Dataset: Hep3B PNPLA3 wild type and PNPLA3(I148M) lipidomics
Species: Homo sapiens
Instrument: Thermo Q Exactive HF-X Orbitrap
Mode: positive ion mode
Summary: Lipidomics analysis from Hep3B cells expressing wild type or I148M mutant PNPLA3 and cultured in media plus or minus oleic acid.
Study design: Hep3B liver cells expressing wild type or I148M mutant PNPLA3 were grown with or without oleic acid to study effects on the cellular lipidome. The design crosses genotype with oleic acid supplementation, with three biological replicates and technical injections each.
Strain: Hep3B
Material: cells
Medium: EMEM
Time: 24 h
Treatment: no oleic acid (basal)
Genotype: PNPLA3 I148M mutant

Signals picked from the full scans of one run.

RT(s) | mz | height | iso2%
53 | 217.105 | 1.4e7 | -
54 | 244.133 | 1.9e7 | 1
54 | 350.175 | 8.9e6 | 4
55 | 230.117 | 1.5e7 | 2
56 | 336.159 | 9.2e6 | -
56 | 215.125 | 8.8e6 | -
57 | 642.285 | 1.1e7 | 11
58 | 536.243 | 1.7e7 | 8
60 | 261.110 | 8.1e6 | -
69 | 306.149 | 9.4e6 | 3
70 | 460.269 | 8.7e7 | 5
70 | 415.211 | 7.9e7 | 4
70 | 432.238 | 4.3e7 | -
70 | 459.249 | 2.1e7 | 6
70 | 437.193 | 1.7e7 | -
70 | 453.167 | 1.0e7 | 8
70 | 488.264 | 7.9e6 | 6
71 | 225.196 | 7.6e6 | -
73 | 337.104 | 1.0e7 | 3
84 | 393.329 | 2.2e7 | -
88 | 365.136 | 8.6e6 | -
112 | 494.324 | 8.6e6 | 4
120 | 282.279 | 1.1e7 | 2
120 | 300.290 | 1.0e7 | 2
154 | 496.340 | 2.1e8 | 5
154 | 518.322 | 1.3e7 | 5
157 | 454.293 | 2.6e7 | 4
161 | 464.358 | 1.5e7 | 5
162 | 529.399 | 1.5e8 | 5
162 | 551.381 | 7.9e6 | 6
163 | 522.356 | 3.6e7 | 5
163 | 528.393 | 9.1e6 | -
165 | 487.352 | 1.3e7 | 5
167 | 480.308 | 9.6e6 | 5
238 | 524.371 | 1.5e8 | 6
239 | 546.353 | 8.2e6 | 6
242 | 482.324 | 3.0e7 | 4
344 | 413.266 | 4.4e7 | 4
344 | 454.293 | 1.2e7 | 5
344 | 391.284 | 6.2e7 | 4
344 | 803.543 | 3.0e7 | 17
344 | 429.240 | 1.8e7 | 6
344 | 436.342 | 9.2e6 | 5
371 | 701.619 | 2.2e7 | 20
374 | 681.651 | 1.0e7 | 12
389 | 701.619 | 2.7e7 | -
389 | 745.657 | 8.1e6 | -
389 | 723.601 | 8.1e6 | 13
395 | 681.651 | 1.1e7 | 11
448 | 884.544 | 1.6e7 | 17
448 | 385.274 | 9.2e6 | 4
511 | 752.522 | 4.1e7 | 12
522 | 778.538 | 5.3e7 | -
524 | 812.543 | 8.1e6 | 16
527 | 736.491 | 2.3e7 | 10
535 | 838.559 | 4.1e7 | 15
535 | 339.289 | 2.1e7 | 3
535 | 385.273 | 1.6e7 | 4
535 | 821.532 | 1.1e7 | 13
536 | 675.544 | 5.7e7 | 10
551 | 678.507 | 2.5e8 | 9
551 | 701.559 | 1.3e8 | 10
551 | 700.489 | 1.7e7 | -
551 | 723.541 | 9.8e6 | 12
553 | 736.491 | 1.8e7 | 12
556 | 854.569 | 7.4e6 | 18
557 | 804.554 | 4.4e7 | 15
557 | 766.538 | 1.6e7 | 13
563 | 704.522 | 3.3e8 | 11
563 | 762.507 | 4.2e7 | 15
563 | 726.504 | 2.3e7 | -
563 | 900.559 | 1.6e7 | 15
563 | 623.503 | 1.1e7 | 12
566 | 792.554 | 1.2e7 | 16
567 | 754.538 | 1.2e8 | 12
568 | 776.519 | 7.9e6 | -
574 | 808.512 | 2.5e7 | 17
575 | 712.491 | 1.9e7 | 11
577 | 688.491 | 1.5e7 | 9
578 | 830.569 | 9.7e6 | -
581 | 752.520 | 1.8e7 | -
581 | 834.528 | 9.7e6 | 19
582 | 730.538 | 2.9e8 | 12
582 | 728.522 | 8.8e6 | -
583 | 876.560 | 6.8e7 | 15
583 | 599.503 | 6.2e7 | 9
583 | 859.533 | 2.4e7 | 16
585 | 738.506 | 9.8e7 | 12
586 | 689.559 | 1.1e8 | 10
588 | 902.575 | 6.2e7 | 16
588 | 625.519 | 4.5e7 | 11
588 | 885.548 | 1.8e7 | 15
588 | 856.585 | 8.7e6 | 18
593 | 757.557 | 6.4e7 | -
594 | 792.553 | 1.2e7 | -
595 | 784.512 | 3.0e7 | 14
595 | 734.496 | 1.9e7 | 10
595 | 778.535 | 8.9e6 | -
596 | 549.487 | 1.4e7 | 8
600 | 714.506 | 2.7e7 | 12
600 | 692.522 | 8.0e7 | 10
602 | 810.528 | 1.4e7 | 17
604 | 780.553 | 1.2e9 | 14
604 | 802.535 | 4.4e7 | -
605 | 1560.100 | 1.5e7 | 50
607 | 760.513 | 1.2e7 | 11
608 | 1024.677 | 2.1e7 | 22
610 | 776.521 | 9.0e6 | -
610 | 828.551 | 7.4e6 | -
611 | 806.569 | 2.2e8 | 16
613 | 1518.052 | 7.5e6 | 60
614 | 597.487 | 1.8e7 | -
615 | 738.506 | 3.2e8 | 13
615 | 1476.005 | 8.3e6 | 50
616 | 718.538 | 1.2e8 | 10
617 | 768.554 | 3.3e7 | -
619 | 313.273 | 1.2e7 | -
619 | 601.519 | 1.2e7 | -
619 | 878.575 | 9.9e6 | 14
620 | 764.522 | 2.6e8 | 12
620 | 758.560 | 1.7e7 | -
620 | 623.503 | 1.2e7 | -
620 | 766.560 | 9.6e6 | -
621 | 756.554 | 1.4e8 | -
624 | 902.575 | 1.3e7 | -
624 | 625.519 | 1.1e7 | -
624 | 667.613 | 9.5e6 | -
625 | 685.624 | 4.2e7 | 14
626 | 792.575 | 3.7e7 | 88
626 | 714.507 | 1.0e7 | 16
627 | 339.289 | 5.5e7 | 3
627 | 775.548 | 1.4e7 | 12
629 | 665.655 | 1.0e7 | -
630 | 744.554 | 8.1e7 | 12
630 | 778.535 | 7.3e6 | -
632 | 752.522 | 2.7e7 | 15
632 | 786.528 | 1.6e7 | 15
636 | 703.575 | 1.1e9 | 11
636 | 725.557 | 3.8e7 | 12
636 | 1406.142 | 9.4e6 | 35
636 | 810.528 | 9.0e6 | -
637 | 570.547 | 4.4e7 | 8
639 | 759.588 | 3.3e7 | 13
640 | 518.493 | 9.8e6 | -
640 | 1509.138 | 7.9e6 | 41
640 | 536.504 | 7.5e6 | -
641 | 770.569 | 3.2e7 | 15
641 | 685.624 | 2.7e7 | 13
642 | 806.569 | 9.7e8 | 15
642 | 828.551 | 3.7e7 | 18
642 | 1612.131 | 1.2e7 | 62
644 | 1512.100 | 2.3e7 | 53
647 | 738.646 | 1.1e8 | 11
647 | 728.520 | 7.6e7 | -
647 | 369.351 | 1.7e7 | -
648 | 706.538 | 1.4e9 | 10
648 | 832.585 | 1.2e8 | 16
649 | 1412.069 | 4.3e7 | 40
649 | 1538.116 | 7.2e6 | -
651 | 1438.084 | 2.6e7 | -
652 | 623.503 | 2.1e7 | 14
652 | 1470.052 | 1.9e7 | 49
652 | 1528.037 | 1.9e7 | 50
653 | 764.522 | 5.6e8 | 13
653 | 700.572 | 2.5e7 | 11
653 | 682.561 | 9.9e6 | -
654 | 1496.068 | 3.4e7 | 44
654 | 729.590 | 3.4e7 | 16
656 | 738.385 | 7.6e6 | -
656 | 732.653 | 7.1e6 | -
657 | 732.553 | 2.8e9 | 12
657 | 1464.100 | 8.7e7 | 45
657 | 1522.084 | 2.2e7 | 49
657 | 754.536 | 1.8e7 | -
658 | 790.538 | 2.0e8 | 14
660 | 928.591 | 1.8e7 | 21
661 | 651.535 | 1.3e7 | -
663 | 1514.116 | 4.8e7 | 50
663 | 1490.115 | 2.3e7 | 45
663 | 1540.131 | 1.7e7 | -
663 | 782.484 | 8.2e6 | -
664 | 804.550 | 9.6e6 | -
664 | 782.654 | 7.8e6 | -
665 | 1564.132 | 1.5e7 | 60
666 | 782.569 | 1.4e9 | 14
666 | 1541.135 | 1.7e7 | -
666 | 577.519 | 9.7e6 | -
666 | 752.523 | 8.1e6 | -
667 | 854.575 | 8.1e6 | -
668 | 549.487 | 1.1e7 | -
668 | 1422.053 | 8.6e6 | 52
669 | 690.507 | 1.2e8 | 11
669 | 603.534 | 8.3e6 | -
669 | 880.590 | 7.8e6 | -
672 | 808.585 | 3.3e8 | 14
672 | 836.543 | 7.9e7 | 16
672 | 1523.088 | 7.6e6 | -
674 | 716.522 | 1.0e8 | 11
674 | 1472.068 | 2.3e7 | 52
675 | 705.590 | 2.9e7 | 11
675 | 1522.084 | 8.7e6 | -
675 | 1456.036 | 8.3e6 | 48
675 | 575.503 | 7.5e6 | -
676 | 740.522 | 7.8e8 | 11
676 | 599.503 | 4.7e7 | 10
676 | 1480.038 | 3.1e7 | 52
677 | 1498.084 | 2.2e7 | 47
677 | 1506.053 | 1.8e7 | 47
679 | 762.528 | 2.2e7 | -
679 | 1627.080 | 7.4e6 | 46
679 | 551.503 | 7.1e6 | -
680 | 758.650 | 9.0e6 | -
681 | 1653.095 | 2.0e7 | 52
681 | 1645.125 | 7.6e6 | 60
682 | 758.569 | 1.3e9 | 12
682 | 904.590 | 2.2e8 | 17
682 | 627.534 | 1.8e8 | 11
682 | 887.564 | 7.5e7 | 16
682 | 1524.100 | 1.9e7 | 50
683 | 766.537 | 5.5e8 | 14
683 | 625.519 | 2.4e7 | -
684 | 1532.069 | 1.3e7 | 59
684 | 1542.146 | 8.5e6 | -
685 | 577.519 | 4.5e7 | 9
685 | 1517.136 | 1.7e7 | 20
686 | 930.606 | 8.3e6 | 20
688 | 792.552 | 3.7e7 | 16
688 | 780.551 | 1.9e7 | -
689 | 1474.084 | 7.5e6 | 46
691 | 716.522 | 1.8e8 | 12
691 | 575.503 | 1.4e7 | -
691 | 680.480 | 1.1e7 | 15
692 | 663.453 | 2.2e7 | 12
692 | 717.588 | 1.6e7 | 12
692 | 603.534 | 9.9e6 | 13
695 | 812.543 | 9.4e7 | 14
695 | 770.569 | 1.4e7 | -
696 | 742.538 | 2.2e8 | 12
697 | 601.519 | 1.3e7 | -
697 | 820.585 | 8.3e6 | -
698 | 748.527 | 1.8e7 | -
698 | 796.584 | 1.5e7 | 15
700 | 838.559 | 3.1e7 | 18
702 | 720.554 | 1.9e8 | 11
703 | 778.538 | 1.4e7 | -
704 | 755.619 | 8.7e7 | 3
704 | 775.595 | 1.7e7 | 13
704 | 754.537 | 1.2e7 | -
706 | 753.613 | 7.3e8 | -
706 | 752.607 | 4.9e7 | -
707 | 834.600 | 2.8e7 | -
707 | 788.543 | 1.5e7 | 15
707 | 1537.193 | 7.1e6 | 41
708 | 784.585 | 5.7e8 | 14
710 | 749.579 | 1.3e7 | -
711 | 746.569 | 5.5e8 | -
711 | 808.585 | 1.3e8 | -
712 | 711.566 | 1.7e7 | 12
713 | 748.576 | 6.8e7 | -
716 | 810.600 | 1.5e8 | 13
716 | 742.538 | 6.8e7 | 12
716 | 793.556 | 8.0e6 | -
717 | 625.519 | 1.2e7 | -
718 | 766.538 | 2.5e8 | -
718 | 629.550 | 2.1e7 | 11
719 | 704.522 | 2.5e7 | -
719 | 906.606 | 2.4e7 | 19
719 | 889.579 | 8.5e6 | -
719 | 773.588 | 6.7e7 | -
720 | 792.553 | 1.6e7 | -
722 | 772.585 | 1.3e8 | -
722 | 768.551 | 8.9e7 | 14
723 | 730.538 | 4.0e7 | -
723 | 796.585 | 3.4e7 | -
724 | 724.528 | 1.2e7 | 10
724 | 822.600 | 1.1e7 | 17
727 | 754.538 | 9.1e7 | -
727 | 520.509 | 7.3e7 | 7
727 | 538.519 | 5.7e7 | 8
727 | 780.553 | 2.2e7 | -
727 | 1098.013 | 8.8e6 | 32
728 | 560.501 | 2.0e7 | 11
730 | 750.543 | 1.3e7 | 11
732 | 814.559 | 3.7e7 | 14
734 | 685.624 | 7.8e6 | 16
737 | 701.619 | 1.4e7 | -
741 | 798.600 | 2.8e7 | 14
741 | 832.583 | 7.1e6 | -
743 | 794.606 | 1.1e7 | -
744 | 860.616 | 1.7e7 | -
745 | 731.606 | 1.4e8 | 12
746 | 834.600 | 1.2e8 | -
746 | 756.551 | 2.4e7 | -
746 | 742.538 | 2.2e7 | 13
747 | 836.615 | 7.3e7 | 14
749 | 734.569 | 1.6e9 | 12
749 | 1468.131 | 2.3e7 | 48
749 | 906.606 | 1.2e7 | 14
749 | 629.550 | 1.1e7 | 12
750 | 862.631 | 8.7e6 | 17
751 | 1494.146 | 4.8e7 | 51
753 | 754.485 | 1.1e7 | -
753 | 766.758 | 1.0e7 | -
754 | 762.591 | 3.7e8 | -
754 | 760.648 | 1.6e7 | -
754 | 764.596 | 1.2e7 | -
755 | 1520.162 | 9.4e7 | 48
755 | 1552.131 | 2.1e7 | 49
755 | 792.553 | 1.3e8 | 16
756 | 760.585 | 2.9e9 | -
756 | 763.594 | 7.3e7 | -
760 | 1546.178 | 2.6e7 | 50
762 | 766.748 | 9.3e6 | -
763 | 787.604 | 3.2e8 | -
763 | 820.585 | 7.3e6 | 19
765 | 786.600 | 6.4e8 | -
765 | 1478.116 | 2.0e7 | 41
765 | 789.610 | 1.9e7 | -
766 | 718.538 | 2.8e8 | 11
766 | 1436.068 | 7.6e6 | 34
767 | 577.519 | 2.5e7 | 11
767 | 1504.131 | 1.7e7 | -
767 | 1506.138 | 7.7e6 | 10
768 | 757.622 | 1.4e7 | 12
769 | 983.875 | 3.5e7 | 23
770 | 1505.135 | 1.6e7 | -
771 | 744.554 | 2.6e8 | 13
771 | 836.616 | 3.0e7 | 17
771 | 603.535 | 1.7e7 | -
771 | 808.582 | 9.1e6 | -
776 | 810.600 | 2.6e8 | -
776 | 1512.100 | 8.1e6 | 48
776 | 1554.147 | 7.5e6 | 51
778 | 1528.132 | 1.7e7 | 52
778 | 790.533 | 9.5e6 | 15
779 | 768.554 | 1.3e9 | 13
779 | 1536.100 | 8.4e7 | 52
779 | 627.534 | 6.7e7 | 10
784 | 605.550 | 1.2e7 | 11
784 | 794.568 | 7.6e7 | 15
784 | 790.561 | 1.2e7 | -
787 | 748.586 | 6.0e7 | 12
787 | 658.540 | 1.2e7 | 9
787 | 684.556 | 7.7e6 | -
788 | 782.567 | 2.0e7 | -
792 | 603.535 | 1.2e7 | -
793 | 744.554 | 1.8e8 | 13
798 | 808.583 | 2.3e7 | -
798 | 758.222 | 9.5e6 | 59
799 | 908.622 | 7.4e6 | 16
802 | 756.553 | 1.0e7 | -
803 | 776.559 | 1.1e7 | 18
806 | 1103.940 | 8.0e6 | 32
807 | 563.464 | 1.6e7 | 9
810 | 589.480 | 1.9e7 | 8
812 | 639.496 | 1.5e7 | 11
813 | 634.540 | 1.8e7 | 12
814 | 584.525 | 1.6e7 | 11
814 | 313.274 | 9.2e6 | -
815 | 311.258 | 7.6e6 | 6
816 | 660.556 | 1.6e7 | 13
816 | 610.540 | 1.4e7 | 10
816 | 758.569 | 1.3e7 | -
817 | 794.569 | 1.7e7 | -
817 | 665.511 | 1.1e7 | 11
817 | 718.574 | 8.4e6 | -
817 | 800.616 | 4.6e7 | 14
817 | 615.496 | 1.7e7 | -
818 | 770.570 | 8.3e7 | 13
819 | 774.601 | 1.3e8 | 13
819 | 732.554 | 3.2e7 | -
819 | 796.583 | 1.3e7 | -
819 | 839.635 | 1.3e7 | -
821 | 744.590 | 8.9e6 | -
822 | 812.616 | 9.7e7 | 15
822 | 838.632 | 2.3e7 | -
823 | 834.598 | 7.1e6 | -
827 | 752.559 | 1.6e7 | 13
830 | 783.572 | 9.0e6 | -
831 | 588.533 | 8.8e6 | 8
832 | 548.540 | 1.4e7 | -
833 | 615.496 | 1.4e7 | 10
833 | 566.551 | 1.2e7 | 8
833 | 610.541 | 1.1e7 | 9
836 | 641.512 | 9.6e6 | 10
839 | 746.606 | 2.0e7 | -
842 | 747.609 | 9.6e6 | -
845 | 796.585 | 3.0e7 | 15
849 | 770.570 | 5.3e7 | -
856 | 785.653 | 3.4e7 | 15
856 | 610.540 | 1.3e7 | 9
856 | 605.584 | 7.6e6 | 9
857 | 822.600 | 2.6e7 | 17
858 | 759.637 | 5.3e7 | 12
860 | 864.647 | 9.7e6 | -
860 | 720.553 | 9.2e6 | 10
861 | 772.585 | 3.0e7 | -
861 | 836.614 | 7.8e6 | -
862 | 784.583 | 1.3e7 | -
863 | 762.600 | 2.1e8 | 12
